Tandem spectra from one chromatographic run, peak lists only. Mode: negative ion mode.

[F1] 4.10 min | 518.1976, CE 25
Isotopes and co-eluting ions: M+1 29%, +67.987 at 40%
++++ [>50%]: 301.223
+++ [15-50%]: 85.021; 99.925; 115.920; 144.886; 175.941; 214.821; 242.159; 458.841

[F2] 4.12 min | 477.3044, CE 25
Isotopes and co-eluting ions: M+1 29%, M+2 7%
++++ [>50%]: 477.304
+ [<4%]: 99.924; 280.234; 289.276; 301.231; 331.263; 358.694; 433.162

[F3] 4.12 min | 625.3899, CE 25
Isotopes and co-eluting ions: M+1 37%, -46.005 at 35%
++++ [>50%]: 277.122
+++ [15-50%]: 81.095; 110.926; 143.910; 207.077; 227.968; 319.265

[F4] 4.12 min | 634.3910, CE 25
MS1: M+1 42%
++++ [>50%]: 355.158; 379.155
+++ [15-50%]: 143.071; 168.041; 196.865; 231.204; 432.504; 514.787; 587.006; 634.386

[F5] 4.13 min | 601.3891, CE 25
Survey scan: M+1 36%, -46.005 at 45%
++++ [>50%]: 277.122; 465.301
+++ [15-50%]: 75.007; 86.984; 301.208; 432.672; 476.427; 533.299; 559.453

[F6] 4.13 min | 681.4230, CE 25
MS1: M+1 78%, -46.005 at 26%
++++ [>50%]: 255.231
+++ [15-50%]: 95.712; 103.753; 113.741; 191.495; 231.394; 437.363; 492.239

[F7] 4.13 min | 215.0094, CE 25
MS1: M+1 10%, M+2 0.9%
++++ [>50%]: 215.009
+ [<4%]: 214.960; 215.048; 215.057; 215.127

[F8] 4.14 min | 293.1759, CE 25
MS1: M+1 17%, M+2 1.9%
++++ [>50%]: 221.154; 236.105; 293.178
+++ [15-50%]: 220.146
++ [4-15%]: 193.159

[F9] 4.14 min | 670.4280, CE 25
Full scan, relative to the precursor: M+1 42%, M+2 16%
++++ [>50%]: 670.428
+++ [15-50%]: 338.155; 371.153; 414.188
++ [4-15%]: 99.925; 231.215; 255.233; 331.265; 428.164; 466.307

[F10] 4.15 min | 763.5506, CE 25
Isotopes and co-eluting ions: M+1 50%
++++ [>50%]: 283.264
+++ [15-50%]: 255.233; 695.563
++ [4-15%]: 763.544

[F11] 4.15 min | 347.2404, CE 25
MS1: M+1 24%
++++ [>50%]: 91.000
+++ [15-50%]: 87.612; 113.698; 179.377; 226.549; 237.363; 301.204; 345.328

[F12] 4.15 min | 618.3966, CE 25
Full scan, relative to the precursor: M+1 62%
++++ [>50%]: 362.154; 618.390
+++ [15-50%]: 226.823; 301.237; 338.156; 405.096; 465.310; 592.741

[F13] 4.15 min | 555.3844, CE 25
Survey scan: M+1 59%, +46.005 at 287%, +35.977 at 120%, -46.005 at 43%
++++ [>50%]: 277.123; 295.264
+++ [15-50%]: 130.032; 146.082; 226.858; 259.111; 301.223
++ [4-15%]: 173.169; 354.283; 555.377

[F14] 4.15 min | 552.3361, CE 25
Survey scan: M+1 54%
++++ [>50%]: 327.235
+++ [15-50%]: 110.930; 131.148; 187.820; 230.151; 255.231; 283.242; 362.782; 450.157; 487.976

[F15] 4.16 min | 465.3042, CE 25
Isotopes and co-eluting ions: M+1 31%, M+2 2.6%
++++ [>50%]: 465.304
++ [4-15%]: 96.959

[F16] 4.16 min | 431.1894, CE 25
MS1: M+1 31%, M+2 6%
++++ [>50%]: 399.123; 431.190
+++ [15-50%]: 99.925; 115.920; 116.927
++ [4-15%]: 158.978; 226.965; 294.056; 301.215; 427.158

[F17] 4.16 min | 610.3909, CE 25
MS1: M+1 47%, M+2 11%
++++ [>50%]: 355.158
++ [4-15%]: 116.927

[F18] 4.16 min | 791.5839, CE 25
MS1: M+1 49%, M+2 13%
++++ [>50%]: 283.264
+++ [15-50%]: 723.596
++ [4-15%]: 284.267; 791.583

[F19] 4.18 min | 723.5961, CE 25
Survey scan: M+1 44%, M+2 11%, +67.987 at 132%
++++ [>50%]: 283.264
++ [4-15%]: 284.267; 723.598

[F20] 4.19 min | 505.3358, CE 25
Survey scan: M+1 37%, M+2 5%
++++ [>50%]: 505.336
+ [<4%]: 158.978; 168.040; 226.759; 261.943; 301.239; 369.213; 459.329

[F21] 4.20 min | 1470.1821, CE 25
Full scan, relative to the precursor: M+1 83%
++++ [>50%]: 283.264
+++ [15-50%]: 723.596
++ [4-15%]: 284.266; 1470.180

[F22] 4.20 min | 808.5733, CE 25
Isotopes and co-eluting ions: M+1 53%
++++ [>50%]: 283.264; 808.580
+++ [15-50%]: 284.269; 723.597
++ [4-15%]: 82.051; 144.882; 148.942; 269.054; 626.876; 724.600

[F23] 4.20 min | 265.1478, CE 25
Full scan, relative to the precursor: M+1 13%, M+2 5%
++++ [>50%]: 265.148
++ [4-15%]: 96.959

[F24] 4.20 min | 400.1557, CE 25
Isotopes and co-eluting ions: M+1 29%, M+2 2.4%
++++ [>50%]: 99.925; 115.920; 355.158
+++ [15-50%]: 116.928; 144.923
++ [4-15%]: 100.932

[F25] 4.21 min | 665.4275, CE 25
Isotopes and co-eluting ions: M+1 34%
++++ [>50%]: 255.233; 283.264
+++ [15-50%]: 227.086; 227.107; 301.231; 461.224
++ [4-15%]: 167.106; 174.955; 597.281; 644.838

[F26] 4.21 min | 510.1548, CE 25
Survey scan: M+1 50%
++++ [>50%]: 398.177; 442.166
+++ [15-50%]: 187.941; 386.177; 429.156
++ [4-15%]: 112.984; 231.930; 301.222; 304.914; 305.919

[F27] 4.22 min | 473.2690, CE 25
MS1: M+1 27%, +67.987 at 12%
++++ [>50%]: 473.268
+++ [15-50%]: 188.998
++ [4-15%]: 145.007; 301.231
+ [<4%]: 226.883; 283.261

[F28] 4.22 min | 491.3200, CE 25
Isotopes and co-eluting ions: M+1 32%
++++ [>50%]: 491.320
++ [4-15%]: 226.768; 226.794; 234.932; 301.219; 355.157

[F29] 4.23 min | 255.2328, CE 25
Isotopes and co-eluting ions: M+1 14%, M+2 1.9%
++++ [>50%]: 255.233
+ [<4%]: 186.928

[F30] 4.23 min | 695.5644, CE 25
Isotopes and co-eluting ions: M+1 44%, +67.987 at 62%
++++ [>50%]: 283.264
+++ [15-50%]: 255.233
++ [4-15%]: 284.267; 695.567

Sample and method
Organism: Mus musculus
Acquired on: Thermo Q Exactive Plus Orbitrap
Preparation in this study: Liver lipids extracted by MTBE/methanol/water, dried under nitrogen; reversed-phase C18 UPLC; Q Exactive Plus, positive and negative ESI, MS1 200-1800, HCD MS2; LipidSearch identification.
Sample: material: liver; time: 3 h NAC; genotype: wild type; treatment: 24 h fasting then N-acetylcysteine; method: negative mode, reversed phase C18
Dataset: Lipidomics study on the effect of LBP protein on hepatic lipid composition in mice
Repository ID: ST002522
